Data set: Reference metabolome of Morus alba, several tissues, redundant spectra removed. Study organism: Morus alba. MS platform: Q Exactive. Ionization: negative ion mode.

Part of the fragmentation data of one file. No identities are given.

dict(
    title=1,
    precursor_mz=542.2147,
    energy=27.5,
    peaks=[(510.189, 1.00), (293.093, 0.91), (294.101, 0.90), (434.172, 0.66), (466.199, 0.65), (279.077, 0.54), (478.162, 0.37), (326.090, 0.34), (448.188, 0.34), (267.114, 0.30), (542.216, 0.28), (265.098, 0.20), (511.190, 0.20), (59.012, 0.15), (416.161, 0.15), (326.127, 0.14), (311.104, 0.14), (203.059, 0.14)]
)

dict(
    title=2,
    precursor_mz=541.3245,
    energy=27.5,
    peaks=[(88.987, 1.00), (60.992, 0.16), (96.959, 0.10), (89.023, 0.07), (59.013, 0.06), (196.061, 0.05), (88.003, 0.04), (191.055, 0.04), (71.013, 0.03), (434.172, 0.03), (93.033, 0.02), (197.065, 0.02), (109.028, 0.02), (510.190, 0.02), (152.011, 0.02), (293.094, 0.02)]
)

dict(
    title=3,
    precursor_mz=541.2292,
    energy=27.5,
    peaks=[(133.050, 1.00), (201.128, 0.37), (245.118, 0.32), (541.229, 0.19), (71.013, 0.18), (59.012, 0.16), (89.023, 0.13), (186.104, 0.12), (87.008, 0.10), (87.044, 0.09), (113.023, 0.07), (101.023, 0.07), (73.028, 0.05), (175.060, 0.05), (85.028, 0.05), (131.034, 0.03), (171.081, 0.03), (246.122, 0.03)]
)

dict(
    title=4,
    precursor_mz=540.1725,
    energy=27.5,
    peaks=[(61.987, 1.00), (59.013, 0.06)]
)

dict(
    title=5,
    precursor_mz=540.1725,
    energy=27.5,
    peaks=[(61.987, 1.00), (59.013, 0.11), (71.013, 0.03), (113.023, 0.02)]
)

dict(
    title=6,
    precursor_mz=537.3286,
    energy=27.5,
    peaks=[(59.013, 1.00), (477.307, 0.74), (71.013, 0.34), (101.023, 0.29), (85.028, 0.22), (495.318, 0.17), (113.023, 0.16), (73.028, 0.14), (478.310, 0.12), (161.045, 0.10), (83.013, 0.09), (135.044, 0.05), (99.007, 0.05), (333.265, 0.05), (83.049, 0.05), (301.240, 0.05), (537.323, 0.05), (111.008, 0.04)]
)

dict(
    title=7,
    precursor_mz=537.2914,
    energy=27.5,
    peaks=[(537.292, 1.00), (71.013, 0.49), (101.023, 0.38), (85.028, 0.27), (59.013, 0.26), (113.023, 0.19), (73.028, 0.17), (375.238, 0.13), (161.045, 0.13), (89.023, 0.09), (83.013, 0.08), (99.008, 0.07), (111.007, 0.04), (159.029, 0.04), (95.013, 0.04), (57.033, 0.04), (55.018, 0.04), (87.008, 0.04)]
)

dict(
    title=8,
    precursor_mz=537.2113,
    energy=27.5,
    peaks=[(59.013, 1.00), (89.023, 0.55), (149.044, 0.49), (71.013, 0.47), (101.023, 0.44), (537.211, 0.28), (191.056, 0.28), (477.309, 0.22), (137.023, 0.22), (85.028, 0.21), (109.028, 0.19), (113.023, 0.18), (73.028, 0.17), (125.023, 0.16), (168.006, 0.16), (93.034, 0.14), (161.045, 0.13), (99.007, 0.13)]
)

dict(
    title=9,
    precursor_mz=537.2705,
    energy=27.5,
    peaks=[(59.013, 1.00), (78.958, 0.12), (152.995, 0.07), (197.118, 0.03), (309.207, 0.03), (71.013, 0.02), (135.044, 0.02)]
)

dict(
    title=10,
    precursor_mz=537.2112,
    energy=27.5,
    peaks=[(59.013, 1.00), (89.023, 0.84), (149.045, 0.82), (537.210, 0.55), (71.013, 0.45), (101.023, 0.45), (191.055, 0.34), (99.008, 0.21), (85.028, 0.18), (73.028, 0.15), (131.034, 0.13), (109.028, 0.12), (113.023, 0.12), (251.077, 0.12), (173.044, 0.11), (119.034, 0.10), (93.033, 0.09), (152.010, 0.08)]
)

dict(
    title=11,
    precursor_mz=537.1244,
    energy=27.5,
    peaks=[(537.125, 1.00), (168.006, 0.68), (125.023, 0.50), (149.995, 0.42), (124.016, 0.27), (331.067, 0.24), (123.008, 0.14), (205.050, 0.09), (190.026, 0.09), (169.013, 0.07), (149.023, 0.07), (59.012, 0.07), (315.017, 0.06), (137.024, 0.06), (151.003, 0.05), (71.013, 0.05), (164.047, 0.05), (313.057, 0.04)]
)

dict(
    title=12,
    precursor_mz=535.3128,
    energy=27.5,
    peaks=[(59.013, 1.00), (475.291, 0.68), (493.302, 0.28), (89.023, 0.24), (71.013, 0.21), (101.023, 0.15), (85.028, 0.15), (331.248, 0.13), (535.312, 0.11), (113.023, 0.10), (476.293, 0.09), (73.028, 0.08), (83.049, 0.06), (83.013, 0.06), (517.303, 0.05), (161.045, 0.04), (494.305, 0.04), (57.033, 0.03)]
)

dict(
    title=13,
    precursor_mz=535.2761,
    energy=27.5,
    peaks=[(59.013, 1.00), (71.013, 0.31), (73.028, 0.23), (101.023, 0.21), (89.023, 0.13), (113.023, 0.13), (85.028, 0.10), (415.234, 0.07), (83.012, 0.07), (161.045, 0.07), (135.045, 0.06), (475.298, 0.06), (119.034, 0.05), (137.023, 0.05), (78.958, 0.05), (143.034, 0.04), (373.258, 0.04), (109.028, 0.04)]
)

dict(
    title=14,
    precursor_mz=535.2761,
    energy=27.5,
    peaks=[(59.013, 1.00), (89.023, 0.90), (71.013, 0.69), (101.023, 0.41), (119.034, 0.39), (535.276, 0.38), (113.023, 0.28), (85.028, 0.14), (179.055, 0.12), (72.992, 0.07), (161.045, 0.07), (58.005, 0.06), (143.034, 0.06), (87.007, 0.04), (95.013, 0.04), (131.034, 0.04), (191.056, 0.04), (149.045, 0.03)]
)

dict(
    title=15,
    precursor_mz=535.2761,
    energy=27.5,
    peaks=[(59.013, 1.00), (83.024, 0.52), (71.013, 0.37), (89.023, 0.31), (101.023, 0.28), (113.023, 0.26), (535.277, 0.21), (82.953, 0.20), (85.028, 0.20), (191.055, 0.18), (73.028, 0.16), (78.958, 0.14), (415.235, 0.12), (119.034, 0.12), (137.023, 0.11), (139.039, 0.11), (93.034, 0.10), (121.028, 0.09)]
)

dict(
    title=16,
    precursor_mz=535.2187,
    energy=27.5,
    peaks=[(135.044, 1.00), (373.166, 0.53), (59.013, 0.27), (251.129, 0.16), (109.028, 0.16), (91.054, 0.13), (163.076, 0.10), (121.029, 0.07), (374.169, 0.07), (148.052, 0.06), (535.218, 0.06), (475.291, 0.06), (71.013, 0.06), (136.048, 0.05), (101.023, 0.04), (85.028, 0.03), (93.033, 0.03), (233.118, 0.03)]
)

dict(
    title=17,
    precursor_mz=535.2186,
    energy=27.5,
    peaks=[(135.044, 1.00), (373.166, 0.56), (59.013, 0.28), (109.028, 0.16), (251.129, 0.15), (91.054, 0.12), (163.076, 0.10), (121.028, 0.07), (475.291, 0.06), (535.219, 0.06), (374.169, 0.06), (148.052, 0.06), (71.013, 0.05), (101.023, 0.05), (136.048, 0.04), (85.028, 0.04), (93.033, 0.03), (233.118, 0.03)]
)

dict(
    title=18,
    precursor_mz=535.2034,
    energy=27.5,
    peaks=[(59.013, 1.00), (71.013, 0.33), (135.044, 0.31), (89.023, 0.29), (101.023, 0.27), (207.139, 0.18), (151.003, 0.17), (113.023, 0.15), (119.034, 0.14), (287.056, 0.12), (99.008, 0.11), (73.028, 0.11), (85.028, 0.11), (191.055, 0.10), (109.028, 0.09), (78.958, 0.09), (251.128, 0.08), (331.119, 0.08)]
)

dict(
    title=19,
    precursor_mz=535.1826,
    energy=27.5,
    peaks=[(151.039, 1.00), (331.119, 0.84), (59.013, 0.51), (135.044, 0.40), (109.028, 0.23), (475.291, 0.18), (125.023, 0.15), (195.066, 0.12), (137.024, 0.12), (71.013, 0.12), (150.031, 0.12), (193.086, 0.10), (121.029, 0.10), (493.302, 0.10), (73.028, 0.10), (101.023, 0.09), (123.044, 0.08), (89.023, 0.08)]
)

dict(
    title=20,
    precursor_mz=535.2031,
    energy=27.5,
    peaks=[(269.140, 1.00), (59.013, 0.84), (491.213, 0.26), (71.013, 0.23), (73.028, 0.23), (209.118, 0.20), (101.023, 0.17), (303.015, 0.15), (331.010, 0.12), (225.149, 0.11), (312.999, 0.11), (153.019, 0.10), (207.138, 0.09), (151.003, 0.09), (109.028, 0.09), (178.998, 0.08), (139.003, 0.08), (270.143, 0.07)]
)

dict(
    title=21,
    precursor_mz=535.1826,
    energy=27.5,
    peaks=[(151.039, 1.00), (331.119, 0.84), (59.013, 0.51), (135.044, 0.40), (109.028, 0.23), (475.291, 0.18), (125.023, 0.15), (195.066, 0.12), (137.024, 0.12), (71.013, 0.12), (150.031, 0.12), (193.086, 0.10), (121.029, 0.10), (493.302, 0.10), (73.028, 0.10), (101.023, 0.09), (123.044, 0.08), (89.023, 0.08)]
)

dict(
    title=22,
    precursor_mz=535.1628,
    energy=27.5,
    peaks=[(135.044, 1.00), (59.013, 0.82), (381.098, 0.31), (271.061, 0.25), (109.028, 0.24), (373.165, 0.22), (475.289, 0.22), (71.013, 0.20), (227.071, 0.15), (153.018, 0.15), (251.129, 0.14), (101.023, 0.14), (91.054, 0.14), (493.300, 0.11), (85.028, 0.11), (163.076, 0.10), (153.055, 0.10), (73.028, 0.08)]
)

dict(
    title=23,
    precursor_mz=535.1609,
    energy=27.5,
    peaks=[(135.044, 1.00), (271.061, 0.85), (381.098, 0.68), (227.071, 0.50), (109.028, 0.37), (225.055, 0.29), (153.055, 0.24), (153.018, 0.23), (211.040, 0.19), (67.018, 0.18), (535.161, 0.17), (91.054, 0.14), (175.039, 0.10), (161.024, 0.10), (175.076, 0.10), (65.038, 0.09), (382.101, 0.08), (272.064, 0.08)]
)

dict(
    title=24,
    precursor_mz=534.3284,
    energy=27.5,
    peaks=[(74.023, 1.00), (534.328, 0.68), (59.013, 0.15), (71.013, 0.03), (101.023, 0.03), (72.008, 0.02)]
)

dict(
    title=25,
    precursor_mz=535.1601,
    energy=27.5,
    peaks=[(135.044, 1.00), (381.098, 0.88), (109.028, 0.41), (271.061, 0.35), (59.013, 0.33), (123.044, 0.27), (153.055, 0.26), (227.071, 0.21), (151.039, 0.17), (425.125, 0.14), (67.018, 0.12), (149.060, 0.10), (382.101, 0.10), (225.055, 0.10), (91.054, 0.09), (167.034, 0.09), (71.013, 0.09), (201.091, 0.08)]
)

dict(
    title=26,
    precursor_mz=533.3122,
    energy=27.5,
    peaks=[(241.108, 1.00), (197.118, 0.79), (179.107, 0.61), (533.308, 0.32), (152.995, 0.31), (309.206, 0.27), (78.958, 0.25), (161.096, 0.23), (365.269, 0.22), (69.033, 0.13), (291.196, 0.11), (59.013, 0.09), (151.112, 0.09), (196.894, 0.09), (242.111, 0.07), (125.096, 0.07), (223.097, 0.06), (198.121, 0.05)]
)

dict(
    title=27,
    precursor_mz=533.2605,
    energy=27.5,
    peaks=[(71.013, 1.00), (371.207, 0.90), (101.023, 0.83), (533.260, 0.83), (59.013, 0.82), (113.023, 0.51), (85.028, 0.50), (161.045, 0.44), (89.023, 0.35), (73.028, 0.26), (83.013, 0.17), (119.034, 0.16), (99.007, 0.13), (372.211, 0.10), (95.012, 0.08), (159.029, 0.08), (55.018, 0.08), (57.033, 0.08)]
)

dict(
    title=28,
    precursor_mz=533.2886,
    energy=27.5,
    peaks=[(365.270, 1.00), (199.133, 0.15), (533.287, 0.13), (366.273, 0.13), (279.196, 0.11), (78.958, 0.11), (347.259, 0.08), (110.984, 0.07), (185.022, 0.05), (391.180, 0.05), (59.013, 0.04), (167.011, 0.03), (307.191, 0.02)]
)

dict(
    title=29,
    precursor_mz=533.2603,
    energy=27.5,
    peaks=[(59.012, 1.00), (89.023, 0.94), (71.013, 0.68), (119.034, 0.38), (101.023, 0.31), (113.023, 0.25), (179.055, 0.15), (85.028, 0.11), (143.034, 0.07), (161.044, 0.06), (58.005, 0.05), (72.992, 0.05), (95.013, 0.04), (131.034, 0.04), (87.008, 0.03), (149.044, 0.03), (83.012, 0.02), (191.055, 0.02)]
)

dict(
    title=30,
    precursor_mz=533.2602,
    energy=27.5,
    peaks=[(59.013, 1.00), (89.023, 0.75), (71.013, 0.65), (101.023, 0.37), (119.034, 0.32), (113.023, 0.24), (85.028, 0.14), (179.055, 0.09), (58.005, 0.06), (72.992, 0.06), (143.034, 0.05), (161.045, 0.05), (95.013, 0.04), (83.013, 0.04), (533.263, 0.04), (73.028, 0.04), (149.044, 0.03), (87.008, 0.03)]
)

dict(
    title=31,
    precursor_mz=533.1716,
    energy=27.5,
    peaks=[(191.055, 1.00), (85.028, 0.12), (87.008, 0.06), (93.033, 0.04), (173.045, 0.04), (59.012, 0.04), (71.013, 0.03), (192.059, 0.03), (127.039, 0.02), (191.020, 0.02), (111.044, 0.02), (135.045, 0.02), (57.033, 0.02), (109.029, 0.02)]
)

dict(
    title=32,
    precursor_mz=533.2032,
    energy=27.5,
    peaks=[(371.150, 1.00), (135.044, 0.73), (59.013, 0.32), (121.028, 0.14), (109.028, 0.13), (191.071, 0.12), (372.153, 0.09), (71.013, 0.09), (269.139, 0.09), (91.054, 0.08), (295.097, 0.06), (101.023, 0.06), (134.036, 0.06), (133.029, 0.05), (85.028, 0.05), (108.021, 0.05), (115.075, 0.05), (371.243, 0.05)]
)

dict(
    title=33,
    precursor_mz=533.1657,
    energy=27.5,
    peaks=[(59.013, 1.00), (149.023, 0.59), (533.166, 0.58), (71.013, 0.36), (101.023, 0.33), (73.028, 0.29), (135.044, 0.27), (151.039, 0.26), (311.093, 0.24), (121.028, 0.18), (371.243, 0.16), (371.149, 0.15), (89.023, 0.13), (191.034, 0.11), (327.254, 0.11), (137.023, 0.10), (85.028, 0.10), (150.031, 0.10)]
)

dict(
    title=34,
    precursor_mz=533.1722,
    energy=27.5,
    peaks=[(191.055, 1.00), (85.028, 0.10), (87.007, 0.05), (192.058, 0.04), (129.018, 0.04), (191.019, 0.03), (93.034, 0.03), (71.013, 0.03), (59.012, 0.03), (101.023, 0.02), (127.039, 0.02), (173.045, 0.02)]
)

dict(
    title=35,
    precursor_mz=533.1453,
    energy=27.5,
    peaks=[(271.061, 1.00), (123.044, 0.84), (381.098, 0.68), (151.039, 0.54), (227.071, 0.50), (109.028, 0.36), (225.055, 0.26), (153.019, 0.22), (533.146, 0.20), (211.040, 0.19), (135.044, 0.12), (382.102, 0.10), (515.136, 0.10), (272.065, 0.09), (121.028, 0.09), (175.039, 0.09), (161.024, 0.09), (175.076, 0.08)]
)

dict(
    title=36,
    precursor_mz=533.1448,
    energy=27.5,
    peaks=[(225.055, 1.00), (379.082, 0.97), (135.044, 0.79), (269.045, 0.42), (109.028, 0.32), (59.013, 0.31), (361.072, 0.30), (179.034, 0.20), (197.045, 0.19), (533.144, 0.17), (317.081, 0.15), (67.018, 0.13), (153.019, 0.13), (153.055, 0.13), (380.086, 0.12), (489.271, 0.10), (226.059, 0.10), (160.007, 0.10)]
)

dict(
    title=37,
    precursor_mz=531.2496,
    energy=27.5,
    peaks=[(323.161, 1.00), (513.239, 0.36), (130.086, 0.32), (59.013, 0.25), (98.024, 0.22), (189.070, 0.18), (138.091, 0.17), (166.087, 0.12), (99.055, 0.12), (96.008, 0.10), (324.165, 0.09), (141.066, 0.09), (514.242, 0.07), (261.161, 0.07), (137.024, 0.06), (71.013, 0.06), (225.160, 0.06), (235.181, 0.06)]
)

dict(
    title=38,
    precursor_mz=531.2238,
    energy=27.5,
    peaks=[(203.107, 1.00), (165.055, 0.77), (161.060, 0.67), (369.171, 0.54), (135.044, 0.44), (179.071, 0.32), (189.092, 0.29), (215.107, 0.21), (147.044, 0.18), (191.071, 0.15), (177.091, 0.13), (153.055, 0.12), (148.052, 0.12), (134.036, 0.11), (204.111, 0.09), (117.070, 0.07), (370.174, 0.07), (59.013, 0.06)]
)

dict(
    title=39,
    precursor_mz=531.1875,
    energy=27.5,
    peaks=[(309.113, 1.00), (59.013, 0.51), (71.013, 0.15), (286.048, 0.12), (119.049, 0.11), (310.115, 0.11), (191.056, 0.11), (101.023, 0.08), (73.028, 0.07), (369.227, 0.07), (135.044, 0.07), (163.039, 0.06), (93.033, 0.05), (87.008, 0.05), (85.028, 0.04), (113.023, 0.04), (254.057, 0.04), (173.045, 0.04)]
)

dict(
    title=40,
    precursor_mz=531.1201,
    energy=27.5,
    peaks=[(113.023, 1.00), (175.024, 0.81), (85.028, 0.53), (131.034, 0.39), (73.028, 0.35), (72.992, 0.33), (71.012, 0.28), (235.046, 0.23), (157.013, 0.16), (337.077, 0.16), (59.012, 0.15), (95.013, 0.15), (101.023, 0.14), (129.018, 0.13), (99.008, 0.12), (531.121, 0.11), (115.003, 0.08), (471.100, 0.08)]
)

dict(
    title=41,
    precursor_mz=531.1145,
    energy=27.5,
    peaks=[(339.051, 1.00), (191.055, 0.79), (229.014, 0.41), (295.061, 0.30), (109.028, 0.23), (267.066, 0.21), (59.013, 0.21), (147.044, 0.15), (531.116, 0.15), (159.044, 0.15), (85.028, 0.14), (277.050, 0.14), (71.013, 0.10), (93.033, 0.10), (340.054, 0.10), (463.090, 0.10), (269.082, 0.09), (145.029, 0.08)]
)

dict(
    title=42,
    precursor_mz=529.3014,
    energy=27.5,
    peaks=[(293.212, 1.00), (253.093, 0.29), (275.202, 0.29), (235.170, 0.25), (59.012, 0.12), (294.216, 0.10), (71.013, 0.09), (101.023, 0.09), (89.023, 0.07), (161.045, 0.04), (71.049, 0.04), (113.023, 0.04), (276.205, 0.03), (119.034, 0.02), (85.028, 0.02), (223.170, 0.02)]
)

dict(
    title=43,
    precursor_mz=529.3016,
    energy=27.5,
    peaks=[(293.212, 1.00), (253.093, 0.29), (195.138, 0.10), (294.216, 0.09), (59.013, 0.08), (101.023, 0.06), (71.012, 0.06), (89.023, 0.06), (223.133, 0.05), (275.202, 0.05), (113.023, 0.03), (161.045, 0.03)]
)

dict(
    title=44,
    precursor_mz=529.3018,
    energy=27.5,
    peaks=[(293.212, 1.00), (275.202, 0.57), (235.170, 0.43), (253.093, 0.40), (59.012, 0.20), (101.023, 0.11), (294.215, 0.09), (71.013, 0.08), (89.023, 0.08), (161.044, 0.05), (276.205, 0.05), (113.023, 0.05), (61.987, 0.03), (85.028, 0.03), (236.174, 0.03), (119.034, 0.02), (71.049, 0.02), (73.028, 0.02)]
)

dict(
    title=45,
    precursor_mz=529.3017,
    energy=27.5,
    peaks=[(293.212, 1.00), (253.093, 0.31), (275.201, 0.23), (171.102, 0.14), (59.013, 0.11), (71.013, 0.08), (294.215, 0.08), (101.023, 0.07), (89.023, 0.06), (121.101, 0.05), (183.138, 0.04), (113.023, 0.04), (235.170, 0.03), (161.045, 0.03), (85.028, 0.02), (276.205, 0.02)]
)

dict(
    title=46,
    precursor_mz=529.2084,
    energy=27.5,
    peaks=[(119.049, 1.00), (205.086, 0.72), (325.144, 0.37), (187.076, 0.13), (59.013, 0.09), (175.076, 0.09), (189.091, 0.08), (206.090, 0.05), (326.148, 0.05), (120.053, 0.04), (93.033, 0.04), (96.959, 0.04), (219.102, 0.04), (191.055, 0.03), (71.012, 0.02), (307.134, 0.02)]
)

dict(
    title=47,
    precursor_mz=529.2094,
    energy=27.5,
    peaks=[(119.049, 1.00), (135.044, 0.59), (325.144, 0.58), (205.086, 0.56), (149.060, 0.28), (59.013, 0.20), (93.033, 0.15), (201.092, 0.11), (191.055, 0.08), (219.102, 0.08), (307.134, 0.08), (187.076, 0.07), (326.147, 0.07), (71.013, 0.05), (255.102, 0.05), (120.052, 0.04), (173.045, 0.04), (105.070, 0.04)]
)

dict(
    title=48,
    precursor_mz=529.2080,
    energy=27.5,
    peaks=[(119.049, 1.00), (307.134, 0.45), (187.076, 0.28), (59.013, 0.27), (201.091, 0.23), (73.028, 0.15), (93.033, 0.13), (101.023, 0.11), (325.144, 0.10), (71.013, 0.10), (135.044, 0.06), (205.086, 0.06), (113.023, 0.05), (120.052, 0.05), (308.137, 0.05), (83.013, 0.04), (219.102, 0.02), (107.049, 0.02)]
)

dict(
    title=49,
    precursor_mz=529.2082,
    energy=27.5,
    peaks=[(135.044, 1.00), (325.145, 0.42), (119.049, 0.38), (203.107, 0.32), (121.029, 0.28), (205.087, 0.19), (189.092, 0.17), (91.054, 0.11), (149.060, 0.11), (147.044, 0.11), (109.028, 0.09), (93.033, 0.07), (529.208, 0.05), (177.091, 0.05), (215.107, 0.05), (326.147, 0.05), (136.047, 0.04), (201.091, 0.04)]
)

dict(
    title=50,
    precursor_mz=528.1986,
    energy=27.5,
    peaks=[(327.135, 1.00), (146.060, 0.76), (205.074, 0.50), (138.055, 0.39), (345.145, 0.33), (237.064, 0.31), (315.135, 0.29), (496.173, 0.25), (122.060, 0.24), (59.013, 0.23), (203.058, 0.22), (528.198, 0.20), (343.130, 0.18), (204.066, 0.16), (313.119, 0.16), (452.182, 0.14), (144.045, 0.10), (123.032, 0.09)]
)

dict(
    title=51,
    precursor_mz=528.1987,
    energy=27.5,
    peaks=[(146.060, 1.00), (327.135, 0.98), (205.074, 0.56), (138.055, 0.53), (237.064, 0.35), (345.146, 0.34), (122.060, 0.32), (313.120, 0.30), (315.135, 0.28), (496.173, 0.27), (528.198, 0.25), (452.182, 0.23), (203.058, 0.20), (343.129, 0.20), (59.013, 0.19), (204.066, 0.19), (434.173, 0.18), (123.032, 0.15)]
)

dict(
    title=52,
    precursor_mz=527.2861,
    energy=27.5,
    peaks=[(291.197, 1.00), (253.093, 0.16), (165.128, 0.15), (292.200, 0.10), (247.207, 0.08), (59.013, 0.06), (323.128, 0.05), (119.049, 0.05), (273.186, 0.05), (101.023, 0.04), (135.044, 0.04), (71.013, 0.04), (89.023, 0.04)]
)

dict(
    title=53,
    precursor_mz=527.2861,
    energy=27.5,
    peaks=[(291.197, 1.00), (253.093, 0.16), (111.080, 0.09), (292.200, 0.09), (59.013, 0.07), (195.138, 0.06), (71.013, 0.04), (101.023, 0.04), (89.023, 0.04), (247.207, 0.02)]
)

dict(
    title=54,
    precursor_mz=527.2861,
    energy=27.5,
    peaks=[(291.197, 1.00), (253.093, 0.16), (111.080, 0.09), (292.200, 0.09), (59.013, 0.07), (195.138, 0.06), (71.013, 0.04), (101.023, 0.04), (89.023, 0.04), (247.207, 0.02)]
)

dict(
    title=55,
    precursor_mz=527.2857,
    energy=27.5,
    peaks=[(291.197, 1.00), (253.093, 0.17), (292.200, 0.10), (59.012, 0.07), (111.081, 0.07), (101.023, 0.05), (195.138, 0.04), (71.012, 0.04), (89.023, 0.04), (185.117, 0.03), (113.023, 0.02), (121.101, 0.02)]
)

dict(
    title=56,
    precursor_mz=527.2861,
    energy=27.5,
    peaks=[(527.286, 1.00), (277.217, 0.70), (113.023, 0.43), (85.028, 0.31), (71.013, 0.24), (75.007, 0.23), (59.013, 0.21), (99.008, 0.14), (267.072, 0.12), (249.061, 0.09), (87.008, 0.09), (278.221, 0.07), (72.992, 0.07), (95.013, 0.06), (175.024, 0.05), (152.995, 0.05), (89.023, 0.04), (205.071, 0.04)]
)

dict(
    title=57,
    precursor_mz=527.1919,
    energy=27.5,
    peaks=[(323.129, 1.00), (121.028, 0.70), (201.091, 0.42), (133.029, 0.17), (189.091, 0.16), (324.132, 0.13), (253.050, 0.12), (146.036, 0.11), (109.028, 0.11), (177.091, 0.05), (527.192, 0.04), (254.058, 0.04), (135.044, 0.04), (178.026, 0.03), (59.013, 0.03), (202.095, 0.03), (209.061, 0.03), (122.031, 0.02)]
)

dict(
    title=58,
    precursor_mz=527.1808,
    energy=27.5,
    peaks=[(527.180, 1.00), (80.964, 0.64), (225.007, 0.17), (94.980, 0.16), (164.985, 0.14), (79.956, 0.09), (71.013, 0.08), (148.991, 0.06), (183.138, 0.06), (78.985, 0.05), (152.985, 0.05), (59.013, 0.05), (134.975, 0.04), (85.028, 0.03), (106.980, 0.03), (122.975, 0.03), (101.023, 0.03), (125.023, 0.03)]
)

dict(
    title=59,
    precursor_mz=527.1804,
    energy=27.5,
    peaks=[(527.180, 1.00), (80.964, 0.48), (59.013, 0.17), (451.170, 0.16), (225.007, 0.16), (94.980, 0.12), (164.985, 0.10), (71.012, 0.08), (79.956, 0.08), (284.076, 0.07), (152.985, 0.06), (283.072, 0.06), (148.990, 0.05), (78.985, 0.05), (101.023, 0.05), (122.975, 0.04), (73.028, 0.04), (183.139, 0.04)]
)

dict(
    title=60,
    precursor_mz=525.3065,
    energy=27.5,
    peaks=[(217.108, 1.00), (171.102, 0.31), (155.107, 0.29), (325.202, 0.23), (201.113, 0.10), (525.307, 0.08), (213.113, 0.06), (199.097, 0.06), (218.111, 0.05), (307.191, 0.05), (125.096, 0.03), (137.097, 0.03), (289.180, 0.03), (127.112, 0.02)]
)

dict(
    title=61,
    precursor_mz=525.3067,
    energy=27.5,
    peaks=[(59.013, 1.00), (71.013, 0.14), (113.023, 0.09), (101.023, 0.08), (89.023, 0.07), (483.297, 0.06), (85.028, 0.05), (289.181, 0.05), (73.028, 0.04), (525.309, 0.03), (119.034, 0.03), (161.045, 0.02), (191.055, 0.02), (465.287, 0.02)]
)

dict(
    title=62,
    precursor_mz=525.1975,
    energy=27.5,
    peaks=[(525.198, 1.00), (108.021, 0.82), (152.011, 0.73), (109.029, 0.42), (153.019, 0.22), (183.138, 0.11), (59.013, 0.09), (507.188, 0.08), (315.072, 0.06), (85.028, 0.06), (165.128, 0.06), (481.208, 0.05), (95.013, 0.05), (71.013, 0.04), (123.008, 0.03), (101.023, 0.02), (191.056, 0.02), (93.033, 0.02)]
)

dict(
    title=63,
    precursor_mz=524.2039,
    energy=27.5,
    peaks=[(492.178, 1.00), (448.188, 0.55), (152.071, 0.34), (430.177, 0.28), (308.117, 0.27), (524.205, 0.21), (122.060, 0.19), (239.119, 0.17), (283.109, 0.16), (307.109, 0.15), (180.066, 0.13), (493.180, 0.13), (59.013, 0.12), (340.107, 0.12), (293.093, 0.11), (265.098, 0.10), (449.191, 0.08), (188.071, 0.07)]
)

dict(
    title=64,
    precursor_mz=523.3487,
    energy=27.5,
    peaks=[(523.350, 1.00), (71.013, 0.47), (59.013, 0.44), (101.023, 0.31), (179.071, 0.31), (361.296, 0.28), (180.075, 0.22), (85.028, 0.20), (361.157, 0.19), (113.023, 0.17), (73.028, 0.14), (89.023, 0.13), (181.076, 0.11), (135.044, 0.10), (191.055, 0.08), (360.154, 0.08), (161.045, 0.08), (153.055, 0.08)]
)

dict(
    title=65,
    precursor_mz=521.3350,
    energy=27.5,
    peaks=[(59.013, 1.00), (73.028, 0.48), (71.013, 0.38), (101.023, 0.34), (135.044, 0.30), (461.312, 0.17), (83.013, 0.15), (136.048, 0.13), (113.023, 0.11), (299.122, 0.11), (119.049, 0.09), (479.323, 0.09), (85.028, 0.08), (74.032, 0.07), (102.026, 0.07), (298.117, 0.07), (60.016, 0.07), (91.054, 0.06)]
)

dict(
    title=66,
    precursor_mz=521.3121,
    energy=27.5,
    peaks=[(521.312, 1.00), (175.039, 0.72), (447.275, 0.45), (133.029, 0.44), (160.016, 0.28), (429.264, 0.27), (161.024, 0.22), (415.249, 0.11), (134.037, 0.11), (105.033, 0.10), (271.228, 0.09), (448.278, 0.07), (78.958, 0.07), (193.050, 0.06), (345.208, 0.05), (196.894, 0.05), (96.959, 0.05), (148.052, 0.05)]
)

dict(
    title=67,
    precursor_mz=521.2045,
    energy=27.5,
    peaks=[(135.044, 1.00), (179.071, 0.56), (136.048, 0.41), (317.130, 0.33), (359.150, 0.26), (316.127, 0.22), (193.086, 0.20), (315.124, 0.18), (109.028, 0.17), (59.013, 0.15), (521.203, 0.15), (137.050, 0.14), (91.054, 0.14), (153.055, 0.12), (149.060, 0.12), (161.060, 0.11), (121.028, 0.11), (194.090, 0.09)]
)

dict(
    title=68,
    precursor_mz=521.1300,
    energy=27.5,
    peaks=[(521.134, 1.00), (152.011, 0.83), (108.021, 0.62), (190.026, 0.28), (153.019, 0.26), (109.029, 0.25), (59.013, 0.25), (299.020, 0.23), (205.050, 0.22), (315.072, 0.21), (191.034, 0.21), (316.022, 0.19), (271.025, 0.14), (176.011, 0.12), (175.003, 0.12), (71.013, 0.10), (317.029, 0.10), (353.088, 0.10)]
)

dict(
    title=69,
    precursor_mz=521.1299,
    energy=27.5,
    peaks=[(521.133, 1.00), (152.011, 0.85), (108.021, 0.77), (109.028, 0.54), (153.018, 0.43), (315.072, 0.30), (190.026, 0.29), (299.020, 0.23), (191.034, 0.20), (205.050, 0.20), (271.025, 0.16), (176.011, 0.15), (175.003, 0.14), (316.022, 0.14), (59.012, 0.09), (149.023, 0.08), (353.086, 0.08), (317.028, 0.07)]
)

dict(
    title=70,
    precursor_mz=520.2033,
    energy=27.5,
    peaks=[(59.012, 1.00), (61.987, 0.86), (71.013, 0.16), (191.056, 0.11), (101.023, 0.08), (85.028, 0.07), (93.033, 0.07), (109.028, 0.06), (113.023, 0.05), (177.055, 0.05), (137.023, 0.05), (135.044, 0.05), (272.064, 0.05), (413.219, 0.04), (271.061, 0.04), (371.207, 0.04), (73.028, 0.04), (89.023, 0.04)]
)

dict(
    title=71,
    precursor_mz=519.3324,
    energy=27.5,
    peaks=[(309.207, 1.00), (183.138, 0.82), (227.129, 0.63), (165.128, 0.25), (291.197, 0.19), (310.211, 0.10), (519.332, 0.07), (185.021, 0.05), (184.142, 0.04), (209.118, 0.03), (78.958, 0.03), (228.132, 0.03), (457.332, 0.03), (501.321, 0.03), (292.200, 0.02), (139.112, 0.02), (213.113, 0.02), (110.984, 0.02)]
)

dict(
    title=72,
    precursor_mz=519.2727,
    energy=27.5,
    peaks=[(152.995, 1.00), (78.958, 0.52), (519.272, 0.09), (96.968, 0.06), (171.006, 0.05)]
)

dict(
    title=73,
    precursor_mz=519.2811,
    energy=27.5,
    peaks=[(59.013, 1.00), (399.239, 0.12), (71.013, 0.05), (113.024, 0.04), (417.251, 0.03), (161.045, 0.02), (85.029, 0.02)]
)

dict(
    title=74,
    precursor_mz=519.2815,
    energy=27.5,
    peaks=[(59.013, 1.00), (399.239, 0.18), (417.250, 0.10), (71.013, 0.09), (101.023, 0.05), (113.023, 0.05), (73.028, 0.04), (89.023, 0.04), (85.028, 0.04), (135.044, 0.04)]
)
